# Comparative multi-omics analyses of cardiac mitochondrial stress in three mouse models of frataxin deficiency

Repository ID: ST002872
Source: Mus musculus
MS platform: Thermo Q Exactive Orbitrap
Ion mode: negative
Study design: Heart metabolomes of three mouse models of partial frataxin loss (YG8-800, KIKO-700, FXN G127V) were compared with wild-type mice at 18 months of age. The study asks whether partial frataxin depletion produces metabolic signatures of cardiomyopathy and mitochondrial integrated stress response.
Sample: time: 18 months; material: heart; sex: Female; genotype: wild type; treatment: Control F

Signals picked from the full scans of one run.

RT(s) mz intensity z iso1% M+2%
125 98.025 3.5e5 - - -
125 281.143 1.9e5 1 13 -
126 305.179 1.2e6 1 15 5
127 168.989 4.5e6 1 3 -
128 212.979 2.2e6 1 4 -
128 227.202 3.1e5 1 15 -
135 199.170 2.8e6 1 13 1
139 289.184 3.1e5 1 17 -
141 88.004 9.8e5 - - -
142 213.149 2.3e5 1 13 -
145 171.139 8.7e5 1 11 -
147 320.042 2.8e5 1 21 10
151 144.045 1.8e5 - - -
153 157.123 1.2e6 1 10 -
155 187.134 1.9e5 1 11 -
156 88.004 1.0e6 - - -
160 117.019 1.4e6 - - -
160 146.966 9.3e5 - - -
160 122.025 2.9e5 - - -
162 201.113 3.0e5 1 12 -
164 143.108 8.8e5 1 8 -
169 239.032 2.8e5 1 7 -
171 138.019 8.2e5 1 7 -
176 112.052 2.2e6 - - -
179 129.092 4.1e5 1 6 -
179 242.176 3.2e5 1 14 -
180 159.102 7.3e5 - - -
180 185.027 2.0e5 1 10 -
192 112.985 5.2e6 1 2 -
192 122.025 2.7e5 - - -
203 336.037 2.5e5 1 17 10
206 122.025 2.8e5 - - -
206 121.041 2.2e5 1 7 -
212 122.025 2.9e5 - - -
252 119.947 2.6e5 - - -
254 131.071 2.0e5 - - -
255 112.052 2.1e6 - - -
255 117.019 1.3e6 - - -
257 88.004 9.7e5 - - -
258 135.045 2.1e5 - - -
263 114.936 3.4e5 - - -
269 114.936 6.5e5 - - -
270 116.934 3.1e5 - - -
271 123.902 3.0e5 - - -
275 204.030 4.5e5 1 12 -
282 179.035 4.8e5 1 9 -
282 122.025 2.7e5 - - -
282 227.067 2.0e5 1 9 -
283 88.004 8.6e5 - - -
283 263.044 2.3e5 1 9 29
289 111.020 1.5e6 1 7 -
291 162.077 1.4e6 1 7 -
291 198.054 2.3e5 - - -
300 233.103 2.5e5 1 10 -
303 206.085 6.6e6 1 9 4
303 131.071 2.0e5 1 8 -
312 473.182 1.9e5 1 21 -
316 135.971 4.2e5 - - -
316 130.087 2.9e5 - - -
317 75.009 3.8e5 - - -
318 117.019 1.1e6 - - -
319 135.971 4.8e5 - - -
321 88.004 9.8e5 - - -
321 348.092 2.5e5 1 16 -
322 128.035 2.1e6 - - -
322 131.035 2.6e5 - - -
323 392.088 1.8e5 1 17 -
324 326.110 4.6e7 1 13 2
324 302.066 1.5e7 1 10 31
324 266.089 9.9e6 1 11 1
324 329.085 4.9e6 1 11 2
324 312.095 3.8e6 1 12 1
324 124.991 1.0e6 - - -
324 533.186 1.0e6 1 25 5
324 117.056 4.7e5 - - -
324 135.044 4.2e5 1 7 -
324 122.025 2.4e5 - - -
325 134.047 2.2e7 1 6 -
325 114.019 2.7e5 - - -
327 141.017 2.8e6 1 5 1
327 124.991 9.6e5 - - -
330 117.019 1.1e6 - - -
331 88.004 9.7e5 - - -
335 146.046 2.1e5 1 8 -
335 116.972 2.0e5 - - -
341 122.025 2.4e5 - - -
348 112.052 2.6e6 - - -
352 146.966 5.5e5 - - -
354 122.025 2.3e5 - - -
363 148.061 2.0e5 - - -
366 306.058 2.5e6 1 10 2
367 243.062 6.1e6 1 10 1
367 279.039 3.5e6 1 10 31
367 303.083 1.1e6 1 12 2
367 111.020 4.3e5 - - -
368 325.065 2.5e5 1 15 -
371 122.025 2.5e5 - - -
374 287.161 8.2e5 1 14 -
376 146.908 2.0e5 - - -
377 151.061 5.1e5 1 7 -
